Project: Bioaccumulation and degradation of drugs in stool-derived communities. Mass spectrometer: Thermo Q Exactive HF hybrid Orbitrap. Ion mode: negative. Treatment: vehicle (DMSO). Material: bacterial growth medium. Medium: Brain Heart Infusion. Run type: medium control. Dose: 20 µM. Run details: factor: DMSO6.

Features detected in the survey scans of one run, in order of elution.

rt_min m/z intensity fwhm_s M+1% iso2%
2.13 326.209 1.3e6 6 21 -
2.13 139.984 1.0e6 3 - -
2.13 203.067 2.8e5 6 - -
2.13 348.193 2.4e5 3 - -
2.13 429.218 1.4e5 4 - -
2.13 692.400 1.3e5 3 - -
2.14 314.184 1.3e6 2 11 -
2.14 342.167 9.3e5 3 17 -
2.14 68.995 8.5e5 6 - -
2.14 264.088 3.8e5 3 - -
2.14 358.181 3.6e5 6 26 -
2.14 322.131 3.1e5 2 23 -
2.14 362.209 1.6e5 2 - -
2.14 587.330 1.4e5 3 - -
2.14 302.162 1.4e5 2 - -
2.15 295.112 8.2e5 3 17 -
2.15 219.008 4.1e5 3 - -
2.15 526.234 3.5e5 3 - -
2.15 438.281 2.4e5 6 - -
2.15 415.220 1.6e5 4 - -
2.15 317.136 1.5e5 3 - -
2.15 602.287 1.4e5 2 - -
2.15 302.151 5.7e5 2 - -
2.15 195.114 1.6e5 2 - -
2.16 344.146 7.3e5 3 - -
2.16 296.100 5.5e5 2 - -
2.16 233.037 5.1e5 3 - -
2.16 424.184 4.7e5 2 - -
2.16 233.167 4.2e5 3 - -
2.16 333.029 2.7e5 2 - -
2.16 477.272 2.5e5 3 - -
2.16 536.263 2.0e5 2 - -
2.16 367.163 1.9e5 2 - -
2.16 439.208 1.9e5 4 - -
2.16 215.140 1.8e5 2 - -
2.16 280.083 1.7e5 2 - -
2.16 678.384 1.5e5 3 - -
2.16 331.081 1.3e5 2 - -
2.17 437.277 9.5e5 6 - -
2.17 428.202 2.7e5 2 - -
2.17 522.330 2.5e5 5 - -
2.17 552.268 2.4e5 2 - -
2.17 603.266 2.2e5 1 - -
2.17 383.194 2.2e5 11 - -
2.17 431.231 1.7e5 6 - -
2.17 470.215 1.6e5 2 - -
2.18 360.195 5.3e5 5 - -
2.18 343.149 2.1e5 2 - -
2.18 579.352 1.9e5 2 - -
2.18 151.060 4.8e5 3 - -
2.18 197.066 3.3e5 3 - -
2.18 219.089 2.8e5 2 - -
2.18 397.246 2.6e5 6 - -
2.18 255.065 2.3e5 2 - -
2.18 233.060 1.6e5 3 - -
2.19 209.833 6.7e5 2 - -
2.19 228.088 3.7e5 4 - -
2.19 253.827 3.6e5 1 - -
2.19 256.822 3.2e5 2 - -
2.19 412.173 3.1e5 4 - -
2.19 219.845 2.8e5 2 - -
2.19 151.039 2.2e5 2 - -
2.19 401.205 2.0e5 3 - -
2.19 199.856 1.3e5 5 - -
2.20 350.185 1.3e6 5 17 28
2.20 486.203 4.2e5 2 - -
2.20 396.172 4.0e5 3 - -
2.20 473.254 3.4e5 2 - -
2.20 205.073 3.3e5 2 - -
2.20 262.072 2.8e5 3 - -
2.20 419.171 2.4e5 4 - -
2.20 257.151 2.3e5 3 - -
2.20 285.000 1.7e5 7 - -
2.20 475.254 1.5e5 4 - -
2.20 180.066 1.3e6 2 8 -
2.20 227.049 9.1e5 3 - -
2.20 259.049 8.7e5 2 - -
2.20 230.115 7.8e5 3 - -
2.20 197.012 7.6e5 4 - -
2.20 266.092 7.2e5 3 - -
2.20 545.283 6.9e5 2 31 -
2.20 344.219 6.8e5 3 - -
2.20 92.927 6.2e5 5 - -
2.20 360.133 6.1e5 2 - -
2.20 234.044 5.3e5 3 - -
2.20 94.924 5.2e5 5 - -
2.20 98.798 5.1e5 2 - -
2.20 426.236 5.0e5 2 - -
2.20 98.800 4.0e5 2 - -
2.20 214.072 3.9e5 6 - -
2.20 376.113 3.8e5 2 - -
2.20 283.082 3.7e5 1 - -
2.20 172.842 3.4e5 3 - -
2.20 239.044 3.3e5 6 - -
2.20 353.147 3.1e5 2 - -
2.20 413.205 3.1e5 3 - -
2.20 132.867 3.1e5 6 - -
2.20 320.125 3.1e5 3 - -
2.20 505.194 3.0e5 4 - -
2.20 192.033 2.9e5 2 - -
2.20 221.903 2.9e5 2 - -
2.20 125.872 2.9e5 3 - -
2.20 201.088 2.8e5 4 - -
2.20 174.839 2.8e5 3 - -
2.20 301.070 2.6e5 3 - -
2.20 348.193 2.6e5 3 - -
2.20 333.130 2.6e5 4 - -
2.20 268.088 2.5e5 3 - -
2.20 250.039 2.5e5 2 - -
2.20 295.052 2.5e5 2 - -
2.20 491.214 2.2e5 2 - -
2.20 498.257 2.2e5 3 - -
2.20 382.193 2.2e5 2 - -
2.20 293.091 2.2e5 3 - -
2.20 134.865 2.2e5 6 - -
2.20 315.156 2.0e5 5 - -
2.20 386.194 1.9e5 3 - -
2.20 462.213 1.8e5 2 - -
2.20 241.119 1.7e5 2 - -
2.20 232.119 1.7e5 4 - -
2.20 111.008 1.6e5 5 - -
2.20 271.094 1.5e5 2 - -
2.20 366.143 1.5e5 3 - -
2.20 245.078 1.5e5 3 - -
2.21 256.119 1.3e6 2 13 -
2.21 392.105 1.3e6 3 15 34
2.21 80.974 1.2e6 2 - -
2.21 302.151 1.1e6 2 21 -
2.21 177.040 1.0e6 4 - -
2.21 463.197 8.7e5 2 - -
2.21 155.865 8.6e5 5 - -
2.21 592.292 8.4e5 3 - -
2.21 380.195 8.2e5 2 - -
2.21 193.815 7.1e5 3 - -
2.21 338.128 7.0e5 2 - -
2.21 338.139 6.4e5 2 - -
2.21 127.025 6.3e5 2 - -
2.21 116.017 6.1e5 2 - -
2.21 166.017 6.0e5 2 - -
2.21 300.157 5.7e5 3 - -
2.21 324.157 5.4e5 6 - -
2.21 230.153 5.3e5 3 - -
2.21 159.845 4.9e5 4 - -
2.21 374.115 4.9e5 2 - -
2.21 272.125 4.5e5 3 - -
2.21 230.067 4.2e5 3 - -
2.21 407.113 3.9e5 2 - -
2.21 602.331 3.8e5 2 - -
2.21 292.096 3.7e5 3 - -
2.21 352.128 3.3e5 5 - -
2.21 164.796 3.2e5 5 - -
2.21 594.289 3.1e5 2 - -
2.21 254.016 3.1e5 2 - -
2.21 301.140 3.1e5 2 - -
2.21 285.146 3.0e5 2 - -
2.21 289.140 2.9e5 3 - -
2.21 302.066 2.8e5 3 - -
2.21 308.102 2.8e5 4 - -
2.21 415.163 2.8e5 1 - -
2.21 386.157 2.5e5 5 - -
2.21 435.238 2.4e5 2 - -
2.21 264.099 2.3e5 3 - -
2.21 157.862 2.3e5 5 - -
2.21 451.139 2.2e5 2 - -
2.21 188.092 2.1e5 3 - -
2.21 172.061 2.0e5 6 - -
2.21 212.033 1.9e5 2 - -
2.21 137.071 1.9e5 3 - -
2.21 83.529 1.8e5 4 - -
2.21 66.284 1.7e5 3 - -
2.21 83.530 1.7e5 3 - -
2.21 200.805 1.7e5 5 - -
2.21 359.146 1.7e5 6 - -
2.21 333.167 1.6e5 5 - -
2.21 213.088 1.5e5 4 - -
2.21 353.113 1.4e5 5 - -
2.21 185.031 1.3e5 5 - -
2.22 89.024 1.5e6 14 - -
2.22 153.868 1.3e6 5 - -
2.22 564.260 1.3e6 3 30 36
2.22 427.220 8.6e5 2 - -
2.22 687.421 7.5e5 3 54 -
2.22 210.931 7.4e5 2 - -
2.22 183.015 5.7e5 3 - -
2.22 227.033 5.0e5 2 - -
2.22 185.165 3.9e5 3 - -
2.22 469.230 3.6e5 2 - -
2.22 246.098 3.3e5 5 - -
2.22 482.299 3.3e5 2 - -
2.22 168.832 3.2e5 1 - -
2.22 319.094 3.1e5 4 - -
2.22 269.037 2.7e5 3 - -
2.22 465.194 2.6e5 2 - -
2.22 254.151 2.3e5 2 - -
2.22 384.169 2.3e5 2 - -
2.22 320.135 2.0e5 3 - -
2.22 504.224 1.9e5 3 - -
2.22 74.535 1.8e5 3 - -
2.22 168.836 1.7e5 3 - -
2.22 74.536 1.6e5 3 - -
2.23 336.170 1.5e6 4 12 31
2.23 174.946 3.9e5 3 - -
2.23 651.326 3.6e5 2 - -
2.23 557.331 3.5e5 2 - -
2.23 274.141 2.6e5 3 - -
2.23 285.076 2.6e5 3 - -
2.23 236.929 2.5e5 3 - -
2.23 100.933 2.3e5 4 - -
2.23 154.868 2.3e5 4 - -
2.23 270.146 2.1e5 2 - -
2.23 219.008 2.0e5 2 - -
2.23 246.044 1.8e5 3 - -
2.23 407.206 1.5e5 2 - -
2.23 66.283 1.5e5 3 - -
2.23 266.129 1.3e5 3 - -
2.23 417.218 7.6e5 3 - -
2.23 290.139 7.6e5 2 - -
2.23 136.891 6.7e5 3 - -
2.23 453.195 6.5e5 3 20 -
2.23 326.115 4.8e5 2 - -
2.23 261.055 3.7e5 3 - -
2.23 87.972 3.4e5 3 - -
2.23 135.894 2.6e5 3 - -
2.23 292.136 2.2e5 2 - -
2.23 156.865 2.0e5 4 - -
2.23 217.083 1.6e5 3 - -
2.24 368.102 5.9e5 3 22 37
2.24 327.135 5.1e5 3 - -
2.24 142.972 4.6e5 3 - -
2.24 372.144 4.2e5 2 - -
2.24 363.112 2.4e5 2 - -
2.24 252.942 1.5e5 2 - -
2.24 78.958 1.4e5 3 - -
2.25 82.971 1.3e6 3 - -
2.25 329.127 1.2e6 3 19 31
2.25 70.945 6.6e5 3 - -
2.25 227.069 6.6e5 2 - -
2.25 72.942 5.1e5 3 - -
2.25 140.975 4.8e5 3 - -
2.25 158.045 4.2e5 3 - -
2.25 195.976 3.5e5 3 - -
2.25 159.029 3.1e5 4 - -
2.25 193.979 2.9e5 3 - -
2.25 89.969 2.5e5 3 - -
2.25 172.957 1.9e5 3 - -
2.25 146.045 1.7e5 6 - -
2.25 139.998 1.6e5 2 - -
2.25 102.019 1.4e5 5 - -
2.25 117.018 1.5e6 6 - -
2.25 160.806 8.8e5 3 - -
2.25 200.067 8.7e5 3 - -
2.25 162.802 7.8e5 3 - -
2.25 221.024 7.3e5 2 - -
2.25 251.059 6.5e5 1 - -
2.25 238.041 6.3e5 2 - -
2.25 332.126 5.3e5 3 - -
2.25 488.262 5.2e5 3 - -
2.25 373.177 5.1e5 2 - -
2.25 215.082 4.8e5 2 - -
2.25 279.099 3.9e5 3 - -
2.25 290.104 3.6e5 2 - -
2.25 160.851 3.1e5 2 - -
2.25 114.055 2.0e5 6 - -
2.25 461.171 1.7e5 2 - -
2.26 163.839 1.4e6 5 - -
2.26 160.878 1.2e6 2 - -
2.26 162.876 1.1e6 2 - -
2.26 328.094 7.7e5 2 - -
2.26 299.101 6.3e5 2 - -
2.26 170.056 6.3e5 2 - -
2.26 247.049 5.7e5 2 - -
2.26 362.186 5.7e5 3 - -
2.26 231.098 5.6e5 4 - -
2.26 370.154 5.5e5 2 29 -
2.26 423.181 4.9e5 2 - -
2.26 167.001 4.7e5 2 - -
2.26 152.002 4.7e5 2 - -
2.26 164.002 4.6e5 2 - -
2.26 334.177 4.5e5 3 - -
2.26 320.102 4.4e5 2 - -
2.26 254.067 3.8e5 2 - -
2.26 330.167 3.7e5 2 - -
2.26 309.109 3.7e5 2 - -
2.26 221.033 3.7e5 2 - -
2.26 228.037 3.5e5 4 - -
2.26 462.246 3.2e5 2 - -
2.26 449.181 3.1e5 2 - -
2.26 247.076 2.3e5 2 - -
2.26 415.202 2.2e5 5 - -
2.26 247.039 2.1e5 3 - -
2.26 322.098 1.9e5 2 - -
2.26 203.799 1.9e5 5 - -
2.26 479.265 1.7e5 3 - -
2.26 229.083 1.7e5 3 - -
2.26 443.288 1.6e5 3 - -
2.26 172.097 1.5e5 12 - -
2.26 317.136 1.4e5 3 - -
2.26 451.179 1.4e5 3 - -
2.27 405.155 1.5e6 1 - -
2.27 205.839 1.3e6 1 - -
2.27 369.178 1.2e6 2 - -
2.27 182.031 1.1e6 5 - -
2.27 207.836 1.1e6 1 - -
2.27 245.114 1.0e6 2 - -
2.27 252.057 1.0e6 2 - -
2.27 366.180 6.6e5 2 - -
2.27 231.932 6.4e5 1 - -
2.27 527.192 6.3e5 2 - -
2.27 316.151 5.4e5 5 - -
2.27 215.067 5.4e5 2 - -
2.27 407.152 4.6e5 1 - -
2.27 483.246 4.1e5 5 - -
2.27 257.115 3.8e5 2 - -
2.27 258.819 3.7e5 2 - -
2.27 442.231 3.6e5 1 - -
2.27 495.206 3.2e5 2 - -
2.27 322.118 3.1e5 2 - -
2.27 183.082 3.0e5 4 - -
2.27 245.078 2.6e5 2 - -
2.27 491.215 2.3e5 2 - -
2.27 212.056 2.3e5 5 - -
2.27 425.193 2.2e5 6 - -
2.27 299.016 2.0e5 2 - -
2.27 112.040 2.0e5 2 - -
2.27 267.010 1.7e5 3 - -
2.27 249.045 1.7e5 3 - -
2.27 328.151 1.6e5 3 - -
2.27 373.189 1.4e5 2 - -
2.27 421.204 5.9e5 2 - -
2.27 466.231 4.6e5 2 - -
2.27 350.948 4.5e5 1 - -
2.27 357.214 3.4e5 2 - -
2.27 252.112 2.4e5 2 - -
2.27 105.018 1.7e5 5 - -
2.28 314.209 9.9e5 2 - -
2.28 184.072 7.9e5 4 - -
2.28 68.995 7.7e5 2 - -
2.28 293.139 3.7e5 1 - -
2.28 253.094 3.6e5 2 - -
2.28 95.807 3.0e5 2 - -
2.28 457.163 2.8e5 2 - -
2.28 95.809 2.3e5 2 - -
2.28 222.088 1.9e5 2 - -
2.28 364.187 1.7e5 4 - -
2.28 134.053 1.3e5 2 - -
2.29 118.930 1.4e6 2 - -
2.29 467.192 1.3e6 2 18 -
2.29 406.118 1.3e6 1 - -
2.29 445.129 1.2e6 2 - -
2.29 238.004 9.5e5 2 - -
2.29 279.012 8.4e5 2 - -
2.29 407.173 5.8e5 1 - -
2.29 241.038 5.7e5 3 - -
2.29 551.320 5.1e5 4 28 -
2.29 210.077 4.8e5 2 - -
2.29 360.977 4.4e5 2 - -
2.29 208.114 4.1e5 2 - -
2.29 116.050 4.0e5 2 - -
2.29 303.168 3.5e5 3 - -
2.29 249.088 3.3e5 2 - -
2.29 240.001 3.0e5 2 - -
2.29 316.020 3.0e5 2 - -
2.29 196.072 2.9e5 4 - -
2.29 321.966 2.4e5 2 - -
2.29 204.080 1.9e5 2 - -
2.29 422.241 1.5e5 2 - -
2.29 490.079 6.9e5 2 - -
2.29 451.068 6.1e5 2 - -
2.29 165.068 5.8e5 2 - -
2.29 405.927 2.7e5 2 - -
2.29 292.075 2.4e5 2 - -
2.29 551.153 2.3e5 2 - -
2.29 62.009 2.2e5 2 - -
2.29 62.008 2.1e5 2 - -
2.29 325.000 1.9e5 2 - -
2.29 310.002 1.8e5 2 - -
2.29 164.663 1.7e5 3 - -
2.30 415.956 1.5e6 3 17 23
2.30 291.146 1.3e6 3 16 -
2.30 417.226 9.7e5 2 24 -
2.30 499.918 5.8e5 2 - -
2.30 242.078 4.9e5 3 - -
2.30 454.967 4.7e5 2 - -
2.30 120.927 4.1e5 4 - -
2.30 288.084 3.4e5 3 - -
2.30 238.131 3.0e5 2 - -
2.30 538.929 2.0e5 2 - -
2.30 342.178 2.0e5 2 - -
2.30 163.482 1.9e5 3 - -
2.30 543.190 1.5e5 3 - -
2.30 375.108 1.3e5 2 - -
2.31 397.246 6.1e5 5 24 -
2.31 583.878 3.2e5 2 - -
2.31 333.122 3.1e5 1 - -
2.31 410.170 3.0e5 4 - -
2.31 211.062 2.2e5 2 - -
2.31 501.916 2.1e5 2 - -
2.31 384.155 2.0e5 3 - -
2.31 245.093 1.7e5 2 - -
2.31 585.877 1.4e5 2 - -
